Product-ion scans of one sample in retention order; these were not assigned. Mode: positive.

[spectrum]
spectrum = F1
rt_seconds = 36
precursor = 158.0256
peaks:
80.047 : 18
81.995 : 23
83.014 : 27
98.959 : 29
100.073 : 29
111.060 : 21
112.016 : 64
112.071 : 33
113.003 : 21
113.029 : 256
114.031 : 44
136.156 : 31
140.078 : 22
144.033 : 27
146.013 : 22
149.954 : 34
156.080 : 35
158.027 : 1000

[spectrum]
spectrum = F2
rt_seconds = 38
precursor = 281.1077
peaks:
86.094 : 86
110.069 : 153
122.066 : 140
123.077 : 411
124.085 : 136
124.991 : 47
136.072 : 224
137.077 : 79
154.039 : 47
163.086 : 50
167.092 : 49
182.076 : 69
187.059 : 51
219.076 : 49
221.143 : 58
247.102 : 46
248.148 : 49
281.105 : 1000

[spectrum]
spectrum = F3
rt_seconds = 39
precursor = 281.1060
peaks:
81.041 : 81
110.069 : 200
111.077 : 98
122.071 : 111
123.077 : 828
124.087 : 410
136.075 : 797
136.927 : 102
144.038 : 85
160.056 : 85
182.082 : 91
207.058 : 81
221.142 : 94
253.121 : 89
257.127 : 94
264.113 : 118
265.117 : 87
281.105 : 1000

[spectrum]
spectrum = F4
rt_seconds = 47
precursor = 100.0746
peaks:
88.023 : 105
89.004 : 54
94.021 : 54
100.074 : 1000

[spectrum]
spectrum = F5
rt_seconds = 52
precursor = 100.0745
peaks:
82.062 : 91
90.948 : 76
97.027 : 132
100.074 : 1000

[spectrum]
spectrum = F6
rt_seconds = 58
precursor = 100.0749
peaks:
88.023 : 122
96.003 : 87
97.026 : 105
100.075 : 1000

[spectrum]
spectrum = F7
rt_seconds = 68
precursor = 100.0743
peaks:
82.068 : 67
88.024 : 142
98.015 : 52
100.074 : 1000

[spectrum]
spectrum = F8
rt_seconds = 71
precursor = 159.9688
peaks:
84.956 : 141
107.048 : 55
116.985 : 85
117.062 : 95
141.017 : 116
143.072 : 166
144.080 : 1000
145.084 : 216
159.967 : 106

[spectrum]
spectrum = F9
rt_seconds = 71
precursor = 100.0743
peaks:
82.061 : 83
97.007 : 105
98.019 : 119
100.075 : 1000

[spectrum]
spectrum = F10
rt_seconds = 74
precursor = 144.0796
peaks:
85.030 : 72
98.974 : 70
103.052 : 144
105.000 : 72
115.047 : 111
117.068 : 64
120.025 : 72
126.053 : 54
144.080 : 1000

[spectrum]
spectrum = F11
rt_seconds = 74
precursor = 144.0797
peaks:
84.956 : 40
103.051 : 60
111.085 : 48
115.053 : 58
117.051 : 35
118.069 : 39
126.003 : 56
128.050 : 114
137.027 : 42
144.080 : 1000

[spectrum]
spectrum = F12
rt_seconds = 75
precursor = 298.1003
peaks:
84.079 : 178
110.069 : 543
124.077 : 169
130.997 : 137
141.980 : 146
160.113 : 137
165.086 : 128
174.099 : 132
203.019 : 142
221.140 : 169
232.977 : 142
233.189 : 142
250.158 : 210
252.125 : 137
253.113 : 448
257.246 : 183
281.110 : 1000
296.132 : 128

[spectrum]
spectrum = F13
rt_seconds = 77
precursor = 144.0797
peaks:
84.959 : 229
101.064 : 34
117.068 : 131
125.981 : 80
141.026 : 77
144.079 : 1000

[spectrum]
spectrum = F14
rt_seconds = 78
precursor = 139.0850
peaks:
78.987 : 84
96.080 : 72
98.983 : 273
100.018 : 72
111.098 : 70
139.085 : 1000

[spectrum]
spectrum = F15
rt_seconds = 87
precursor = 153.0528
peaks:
94.062 : 36
98.058 : 49
105.042 : 30
107.048 : 1000
108.051 : 150
109.027 : 55
109.056 : 44
110.021 : 66
113.960 : 68
123.076 : 57
134.942 : 40
138.111 : 55
153.056 : 63

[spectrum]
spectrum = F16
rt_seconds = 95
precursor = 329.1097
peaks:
105.032 : 87
110.064 : 134
123.080 : 152
124.085 : 264
137.079 : 90
177.110 : 90
187.150 : 106
229.108 : 90
232.012 : 93
247.114 : 99
252.172 : 102
253.103 : 143
281.103 : 118
286.184 : 87
308.126 : 124
310.033 : 87
311.288 : 146
329.108 : 1000

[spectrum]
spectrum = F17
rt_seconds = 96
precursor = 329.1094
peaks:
110.071 : 76
123.078 : 153
123.938 : 97
136.076 : 66
149.058 : 138
167.094 : 128
199.105 : 101
210.904 : 70
247.003 : 64
247.119 : 211
251.128 : 64
253.110 : 136
257.044 : 76
267.115 : 70
293.991 : 66
296.012 : 87
309.009 : 76
329.112 : 1000

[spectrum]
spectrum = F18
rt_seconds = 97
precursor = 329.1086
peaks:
102.051 : 88
110.060 : 148
129.138 : 79
130.079 : 69
136.959 : 74
149.059 : 98
164.084 : 79
205.113 : 69
211.058 : 62
214.056 : 110
219.137 : 81
222.144 : 88
247.223 : 69
279.099 : 74
294.203 : 72
301.117 : 74
306.158 : 67
329.109 : 1000

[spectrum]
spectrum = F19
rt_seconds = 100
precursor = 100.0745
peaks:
90.941 : 48
97.029 : 224
100.074 : 1000

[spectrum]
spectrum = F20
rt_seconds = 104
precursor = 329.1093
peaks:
110.072 : 103
122.072 : 197
123.078 : 310
136.082 : 81
144.043 : 71
160.093 : 86
164.929 : 93
189.109 : 84
191.141 : 76
207.118 : 113
219.135 : 96
222.157 : 86
223.162 : 76
234.991 : 69
244.021 : 74
265.176 : 76
311.115 : 71
329.109 : 1000

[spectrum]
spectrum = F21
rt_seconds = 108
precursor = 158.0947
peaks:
100.071 : 35
106.986 : 95
119.953 : 45
125.004 : 143
130.065 : 48
143.069 : 153
143.989 : 69
144.965 : 56
158.096 : 1000

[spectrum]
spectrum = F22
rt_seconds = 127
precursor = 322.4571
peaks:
81.043 : 523
97.077 : 222
122.070 : 797
123.079 : 1000
124.072 : 242
130.083 : 235
150.069 : 248
166.079 : 314
167.095 : 281
187.102 : 235
196.073 : 281
213.157 : 274
225.102 : 346
276.985 : 235
280.075 : 242
292.123 : 268
307.795 : 222
313.123 : 307

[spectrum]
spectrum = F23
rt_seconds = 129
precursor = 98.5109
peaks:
87.005 : 377
88.023 : 442
93.860 : 234
94.084 : 143
95.009 : 416
96.008 : 1000

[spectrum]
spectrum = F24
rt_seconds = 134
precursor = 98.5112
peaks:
87.006 : 1000
88.022 : 386
90.947 : 273
96.010 : 637

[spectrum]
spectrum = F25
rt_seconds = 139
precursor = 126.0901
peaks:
81.072 : 107
82.064 : 89
83.071 : 74
84.960 : 384
97.051 : 107
98.090 : 118
102.970 : 81
108.056 : 85
108.068 : 125
115.039 : 96
126.092 : 1000

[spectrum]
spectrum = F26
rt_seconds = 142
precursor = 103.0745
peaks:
80.013 : 87
85.064 : 84
88.021 : 162
100.021 : 107
103.074 : 1000

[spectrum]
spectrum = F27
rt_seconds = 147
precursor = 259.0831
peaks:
84.081 : 134
117.075 : 161
120.082 : 207
129.102 : 272
132.080 : 152
132.096 : 152
151.103 : 157
189.066 : 212
194.090 : 147
198.159 : 198
216.078 : 157
217.078 : 161
222.185 : 350
225.047 : 138
227.059 : 166
229.117 : 157
240.195 : 180
259.080 : 1000

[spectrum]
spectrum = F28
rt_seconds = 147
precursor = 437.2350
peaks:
84.079 : 171
91.053 : 128
95.060 : 124
120.080 : 138
124.073 : 134
132.080 : 221
136.074 : 228
166.088 : 124
167.084 : 144
187.094 : 201
191.146 : 141
196.122 : 198
211.109 : 138
294.113 : 138
303.134 : 124
384.192 : 124
435.147 : 161
437.238 : 1000

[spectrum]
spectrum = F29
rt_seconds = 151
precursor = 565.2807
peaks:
116.068 : 96
122.070 : 86
136.074 : 104
137.078 : 77
155.082 : 66
193.130 : 55
198.101 : 62
201.101 : 58
225.083 : 63
239.114 : 62
245.109 : 59
247.110 : 70
248.087 : 59
280.104 : 75
285.121 : 56
355.115 : 58
425.677 : 59
565.283 : 1000

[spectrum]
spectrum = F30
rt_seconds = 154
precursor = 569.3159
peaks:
86.094 : 55
120.080 : 102
122.073 : 44
129.104 : 43
136.070 : 40
141.057 : 43
149.083 : 62
160.087 : 42
191.082 : 51
202.092 : 40
227.115 : 44
259.110 : 42
267.102 : 43
275.134 : 59
304.179 : 55
329.197 : 41
357.183 : 41
569.314 : 1000

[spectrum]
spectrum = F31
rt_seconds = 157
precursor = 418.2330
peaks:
124.073 : 50
132.080 : 104
133.089 : 47
146.085 : 53
147.089 : 129
149.112 : 41
166.085 : 84
175.084 : 100
193.096 : 280
207.109 : 67
221.126 : 45
229.134 : 41
275.141 : 100
293.145 : 122
294.157 : 676
295.163 : 170
416.210 : 46
418.234 : 1000

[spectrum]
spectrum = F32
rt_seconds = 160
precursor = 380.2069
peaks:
85.027 : 79
89.058 : 14
116.068 : 11
117.067 : 17
120.087 : 8
124.075 : 8
144.099 : 17
145.102 : 54
173.096 : 10
180.101 : 14
191.106 : 22
219.149 : 11
247.143 : 16
275.127 : 328
276.130 : 53
362.178 : 7
378.197 : 11
380.208 : 1000

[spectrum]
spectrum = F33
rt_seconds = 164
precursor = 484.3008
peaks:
89.060 : 248
110.067 : 211
120.086 : 127
124.072 : 177
133.082 : 214
135.112 : 121
156.081 : 180
179.076 : 121
199.123 : 161
212.108 : 158
289.163 : 118
357.175 : 127
358.186 : 134
361.150 : 152
420.297 : 124
466.286 : 224
482.277 : 127
484.304 : 1000

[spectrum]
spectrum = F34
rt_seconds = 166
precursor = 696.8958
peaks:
89.060 : 1000
95.052 : 270
133.084 : 951
136.074 : 274
144.083 : 265
166.083 : 354
182.086 : 270
194.077 : 412
243.120 : 292
251.081 : 243
277.098 : 301
301.149 : 389
319.166 : 434
341.151 : 265
375.206 : 345
440.197 : 252
481.285 : 239
525.294 : 354

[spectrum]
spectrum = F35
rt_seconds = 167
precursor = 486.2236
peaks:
108.044 : 99
110.069 : 133
124.074 : 98
133.086 : 49
138.090 : 269
168.064 : 189
171.067 : 61
182.080 : 145
183.081 : 72
267.110 : 61
271.104 : 65
289.120 : 77
345.144 : 441
346.146 : 102
347.122 : 55
349.139 : 1000
350.144 : 139
484.303 : 630

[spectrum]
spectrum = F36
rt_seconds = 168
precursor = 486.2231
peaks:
108.082 : 238
110.069 : 493
120.077 : 449
138.091 : 590
148.076 : 291
154.065 : 225
168.082 : 256
182.083 : 379
226.113 : 304
271.104 : 216
313.110 : 220
345.143 : 714
346.147 : 502
349.139 : 1000
350.148 : 353
362.157 : 225
484.305 : 846
486.230 : 260

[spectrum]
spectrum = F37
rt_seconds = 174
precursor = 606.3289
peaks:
166.088 : 89
181.090 : 57
238.131 : 64
239.121 : 82
281.132 : 85
284.138 : 124
286.128 : 84
287.132 : 61
297.155 : 56
299.162 : 89
301.151 : 95
302.161 : 57
303.172 : 77
357.170 : 96
358.176 : 1000
359.181 : 523
483.221 : 61
606.331 : 981

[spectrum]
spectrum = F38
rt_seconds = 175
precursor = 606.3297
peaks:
148.110 : 79
166.085 : 105
168.105 : 222
191.080 : 101
224.114 : 109
226.133 : 98
227.148 : 82
241.138 : 98
251.117 : 74
285.122 : 103
301.155 : 453
303.173 : 92
357.170 : 159
358.175 : 1000
359.181 : 493
360.184 : 107
603.285 : 86
606.326 : 698

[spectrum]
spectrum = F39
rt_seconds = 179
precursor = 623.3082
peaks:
86.094 : 140
126.090 : 319
129.098 : 140
136.074 : 201
148.073 : 398
164.070 : 406
166.085 : 376
182.082 : 767
205.097 : 157
229.132 : 269
291.134 : 151
291.172 : 148
301.158 : 1000
302.158 : 184
303.164 : 192
309.182 : 165
348.176 : 154
605.292 : 261

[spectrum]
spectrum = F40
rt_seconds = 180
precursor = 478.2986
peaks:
380.332 : 672
381.335 : 165
382.341 : 31
398.342 : 208
399.345 : 57
478.299 : 1000

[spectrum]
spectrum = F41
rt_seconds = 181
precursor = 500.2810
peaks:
98.098 : 25
364.303 : 42
365.304 : 23
380.332 : 960
381.335 : 299
382.341 : 59
383.342 : 21
497.212 : 29
498.288 : 22
500.281 : 1000

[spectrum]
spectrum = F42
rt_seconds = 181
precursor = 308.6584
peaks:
84.079 : 388
113.967 : 1000
123.039 : 418
131.975 : 806
134.011 : 418
141.028 : 478
143.072 : 448
172.942 : 403
174.022 : 418
199.082 : 478
207.062 : 567
228.096 : 478
229.113 : 463
240.102 : 582
266.972 : 448
268.117 : 567
276.081 : 492
297.073 : 433

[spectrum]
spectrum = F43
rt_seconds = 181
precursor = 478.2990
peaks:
95.047 : 30
145.099 : 21
165.067 : 24
199.107 : 22
245.120 : 38
299.137 : 20
364.301 : 21
380.331 : 820
381.335 : 246
382.347 : 1000
383.350 : 261
398.343 : 285
399.343 : 66
400.353 : 34
478.299 : 595

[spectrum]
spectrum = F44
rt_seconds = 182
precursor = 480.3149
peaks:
380.332 : 168
381.337 : 55
382.347 : 1000
383.350 : 201
384.353 : 50
398.344 : 55
399.344 : 35
478.297 : 122
480.312 : 83

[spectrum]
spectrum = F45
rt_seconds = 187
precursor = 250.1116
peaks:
123.093 : 73
124.069 : 69
134.042 : 53
135.114 : 103
152.053 : 99
182.047 : 851
183.054 : 214
212.136 : 65
233.149 : 69
234.131 : 69
237.120 : 80
242.179 : 84
250.113 : 1000

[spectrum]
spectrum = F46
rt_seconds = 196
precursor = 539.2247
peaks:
105.068 : 68
135.116 : 155
153.069 : 68
167.081 : 68
203.142 : 74
210.049 : 74
213.163 : 164
260.055 : 68
291.183 : 76
309.204 : 68
355.259 : 127
445.129 : 70
448.229 : 83
478.222 : 81
513.233 : 81
514.241 : 92
537.325 : 72
539.225 : 1000

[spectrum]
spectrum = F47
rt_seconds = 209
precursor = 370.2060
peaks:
81.062 : 150
107.087 : 235
119.088 : 245
121.099 : 355
132.011 : 325
137.048 : 165
151.055 : 140
189.161 : 140
193.126 : 180
250.170 : 140
310.188 : 165
311.183 : 220
321.127 : 150
324.201 : 170
328.998 : 175
355.262 : 145
368.241 : 145
370.206 : 1000

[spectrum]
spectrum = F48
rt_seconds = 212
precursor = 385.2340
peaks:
81.077 : 43
156.011 : 40
176.060 : 54
176.112 : 46
181.067 : 40
182.116 : 40
189.087 : 35
206.082 : 48
227.179 : 36
264.130 : 43
274.120 : 48
308.154 : 46
316.241 : 41
331.180 : 49
361.234 : 53
383.216 : 419
383.325 : 48
385.235 : 1000

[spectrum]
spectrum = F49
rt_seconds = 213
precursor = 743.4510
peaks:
121.099 : 29
253.190 : 28
297.221 : 31
315.230 : 33
327.233 : 34
344.233 : 31
345.245 : 67
361.237 : 55
363.244 : 78
367.157 : 28
383.152 : 27
383.219 : 1000
384.225 : 217
385.234 : 273
386.241 : 142
401.231 : 334
402.243 : 35
435.205 : 31

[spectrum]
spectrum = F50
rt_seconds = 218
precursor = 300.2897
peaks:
99.111 : 103
121.103 : 103
125.094 : 170
145.097 : 92
153.120 : 177
154.095 : 96
177.161 : 129
182.081 : 114
190.125 : 96
191.174 : 118
199.171 : 103
211.122 : 89
223.206 : 103
241.227 : 111
251.117 : 122
275.130 : 92
293.140 : 96
300.293 : 1000

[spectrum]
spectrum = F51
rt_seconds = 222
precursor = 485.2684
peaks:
162.112 : 1000
163.115 : 57
426.195 : 200
427.196 : 35
485.268 : 303

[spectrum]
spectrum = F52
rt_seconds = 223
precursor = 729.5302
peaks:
145.100 : 38
147.117 : 40
159.115 : 28
161.132 : 51
173.132 : 41
253.194 : 46
255.210 : 396
256.214 : 76
283.242 : 41
311.236 : 100
329.248 : 1000
330.250 : 212
331.253 : 28
345.242 : 32
347.258 : 792
348.261 : 172
365.268 : 88
729.530 : 107

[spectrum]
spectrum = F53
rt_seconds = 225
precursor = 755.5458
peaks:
135.115 : 102
199.145 : 118
215.181 : 150
243.185 : 125
307.240 : 107
309.258 : 235
327.268 : 465
328.269 : 144
329.248 : 248
337.249 : 130
355.259 : 451
373.278 : 497
374.280 : 221
387.256 : 159
391.286 : 1000
392.287 : 189
751.400 : 107
751.498 : 107

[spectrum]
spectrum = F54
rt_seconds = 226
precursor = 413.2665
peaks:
117.057 : 103
121.103 : 163
140.054 : 99
143.090 : 119
159.117 : 119
163.011 : 103
187.142 : 119
190.086 : 95
225.077 : 127
275.146 : 143
294.096 : 103
355.084 : 103
379.213 : 103
388.711 : 111
393.231 : 127
393.290 : 123
404.761 : 115
413.265 : 1000

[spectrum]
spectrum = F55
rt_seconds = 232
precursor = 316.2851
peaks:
81.068 : 15
95.084 : 15
109.100 : 7
123.118 : 8
245.227 : 8
250.252 : 13
251.234 : 5
262.251 : 8
263.233 : 7
268.265 : 6
280.263 : 111
281.266 : 25
298.275 : 163
299.277 : 38
300.282 : 6
316.285 : 1000

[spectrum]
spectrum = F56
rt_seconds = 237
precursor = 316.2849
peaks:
95.084 : 6
109.101 : 5
123.115 : 5
250.254 : 7
262.252 : 12
263.237 : 7
268.265 : 6
280.264 : 118
281.267 : 24
298.275 : 188
299.277 : 34
316.285 : 1000

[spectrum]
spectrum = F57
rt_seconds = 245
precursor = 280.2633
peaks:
81.077 : 130
86.057 : 73
93.066 : 142
94.064 : 89
95.084 : 85
99.081 : 125
133.099 : 105
138.143 : 117
177.162 : 77
223.164 : 69
227.108 : 117
238.134 : 146
250.248 : 77
259.036 : 85
261.251 : 134
262.252 : 162
264.276 : 85
280.266 : 1000

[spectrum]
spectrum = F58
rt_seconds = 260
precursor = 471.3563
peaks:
93.065 : 60
115.076 : 45
130.040 : 45
135.115 : 45
140.088 : 46
159.116 : 46
173.133 : 42
255.212 : 43
272.135 : 52
321.243 : 43
321.273 : 42
327.242 : 45
338.132 : 43
341.074 : 42
440.788 : 46
469.277 : 55
469.336 : 54
471.359 : 1000

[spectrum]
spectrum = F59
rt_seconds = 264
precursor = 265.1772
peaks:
98.095 : 127
109.086 : 127
130.956 : 164
141.990 : 97
150.042 : 172
196.065 : 216
225.039 : 194
245.187 : 97
262.255 : 149
265.180 : 1000

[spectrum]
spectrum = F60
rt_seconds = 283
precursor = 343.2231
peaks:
83.084 : 89
109.104 : 119
149.109 : 74
163.076 : 65
203.011 : 59
246.974 : 56
257.086 : 68
268.182 : 56
282.219 : 68
282.293 : 86
284.291 : 151
296.134 : 62
300.276 : 71
308.282 : 59
313.281 : 56
325.238 : 56
326.305 : 68
343.226 : 1000

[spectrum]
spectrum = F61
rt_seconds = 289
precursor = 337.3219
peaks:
122.085 : 103
123.092 : 76
124.115 : 38
135.093 : 65
161.134 : 38
164.132 : 31
172.171 : 40
201.063 : 42
203.062 : 33
235.211 : 33
262.235 : 29
265.121 : 40
277.267 : 81
291.231 : 45
319.310 : 312
320.266 : 29
320.309 : 64
337.319 : 1000

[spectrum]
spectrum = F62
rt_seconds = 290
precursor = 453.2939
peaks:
93.069 : 132
95.088 : 78
97.098 : 66
123.079 : 71
126.090 : 66
138.092 : 68
141.098 : 64
211.146 : 83
217.152 : 61
222.076 : 80
266.064 : 64
333.341 : 59
348.790 : 76
360.304 : 87
386.239 : 68
427.183 : 64
451.274 : 64
453.295 : 1000

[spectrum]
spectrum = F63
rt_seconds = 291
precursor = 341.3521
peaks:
86.095 : 501
87.097 : 50
104.130 : 67
123.121 : 106
135.120 : 64
165.085 : 76
223.979 : 45
279.246 : 62
304.247 : 48
322.275 : 165
323.273 : 50
323.317 : 39
324.315 : 53
339.325 : 50
341.353 : 1000

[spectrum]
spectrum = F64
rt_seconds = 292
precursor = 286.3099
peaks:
240.268 : 36
266.281 : 21
268.299 : 964
269.234 : 29
269.300 : 211
270.299 : 22
283.278 : 37
284.296 : 625
286.311 : 1000

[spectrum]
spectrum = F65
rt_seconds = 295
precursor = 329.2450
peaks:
76.039 : 140
81.069 : 91
97.010 : 136
111.114 : 99
128.056 : 99
131.086 : 95
133.099 : 123
140.042 : 198
153.071 : 115
157.096 : 95
188.896 : 99
220.008 : 115
260.073 : 107
281.112 : 115
293.272 : 132
310.306 : 119
327.344 : 103
329.245 : 1000

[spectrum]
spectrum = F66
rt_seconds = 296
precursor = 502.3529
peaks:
91.055 : 30
110.060 : 29
124.077 : 31
163.117 : 29
187.147 : 37
194.111 : 37
210.131 : 28
221.067 : 33
223.168 : 29
276.133 : 30
340.242 : 31
374.318 : 31
413.275 : 31
463.267 : 36
484.325 : 52
485.358 : 56
499.362 : 39
502.353 : 1000

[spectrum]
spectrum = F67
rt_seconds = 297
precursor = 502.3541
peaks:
83.086 : 12
95.088 : 12
128.072 : 29
129.077 : 12
133.097 : 15
147.111 : 13
148.116 : 12
161.130 : 13
189.012 : 13
195.136 : 15
322.166 : 12
392.731 : 12
456.366 : 12
483.345 : 15
484.349 : 13
499.396 : 14
500.382 : 15
502.354 : 1000

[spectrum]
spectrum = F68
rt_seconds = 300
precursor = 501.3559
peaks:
84.084 : 128
128.059 : 47
129.055 : 51
164.093 : 63
170.094 : 47
173.017 : 49
188.090 : 51
234.091 : 45
316.190 : 54
365.217 : 51
370.318 : 60
381.359 : 47
386.181 : 51
414.283 : 47
440.698 : 49
499.294 : 112
499.379 : 85
501.358 : 1000

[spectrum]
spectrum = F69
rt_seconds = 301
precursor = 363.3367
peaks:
122.082 : 60
123.087 : 30
135.094 : 151
137.099 : 30
139.132 : 33
153.100 : 31
163.126 : 30
167.119 : 53
189.137 : 35
191.152 : 53
209.168 : 40
246.219 : 30
265.228 : 41
339.224 : 31
343.316 : 34
345.322 : 346
346.328 : 34
363.338 : 1000

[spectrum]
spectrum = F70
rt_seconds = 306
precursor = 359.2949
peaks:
81.070 : 128
95.084 : 130
107.085 : 73
109.101 : 102
121.100 : 71
123.116 : 79
135.116 : 187
149.132 : 185
163.147 : 114
177.163 : 131
195.137 : 142
209.153 : 89
217.195 : 57
249.185 : 128
263.199 : 91
323.273 : 113
341.286 : 123
359.295 : 1000

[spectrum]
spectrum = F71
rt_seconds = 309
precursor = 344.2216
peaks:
97.068 : 104
106.041 : 81
112.077 : 170
128.124 : 78
131.050 : 89
135.045 : 355
136.046 : 111
149.061 : 252
150.077 : 85
154.132 : 122
168.132 : 56
169.075 : 67
178.069 : 63
191.961 : 119
316.940 : 81
329.254 : 56
342.292 : 93
344.225 : 1000

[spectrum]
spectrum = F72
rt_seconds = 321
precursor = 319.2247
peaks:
101.049 : 108
123.086 : 88
130.066 : 132
130.996 : 88
136.920 : 64
160.114 : 113
161.129 : 69
179.152 : 132
194.034 : 167
203.101 : 88
209.043 : 93
219.176 : 103
235.215 : 83
275.206 : 93
276.097 : 118
283.105 : 123
319.225 : 1000

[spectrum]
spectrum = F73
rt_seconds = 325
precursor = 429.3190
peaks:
81.066 : 105
124.025 : 117
131.085 : 101
148.120 : 121
151.074 : 158
162.053 : 97
176.083 : 105
184.072 : 101
191.104 : 101
205.118 : 190
231.237 : 97
241.160 : 117
255.209 : 101
284.081 : 117
318.072 : 109
410.357 : 146
414.369 : 117
429.320 : 1000

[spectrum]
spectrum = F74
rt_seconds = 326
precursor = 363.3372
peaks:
121.073 : 8
134.078 : 9
149.107 : 211
150.112 : 63
151.117 : 11
162.115 : 9
163.121 : 49
164.128 : 17
178.162 : 10
291.020 : 9
296.703 : 9
299.236 : 9
345.328 : 221
345.966 : 9
346.327 : 44
347.336 : 12
361.335 : 35
363.338 : 1000

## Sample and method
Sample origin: Homo sapiens
Instrument: maXis
Sample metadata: material: feces; clinical group: healthy; method: reverse phase C18, ESI positive, maXis II; extract: methanol-water (1:1)
Project: twin study
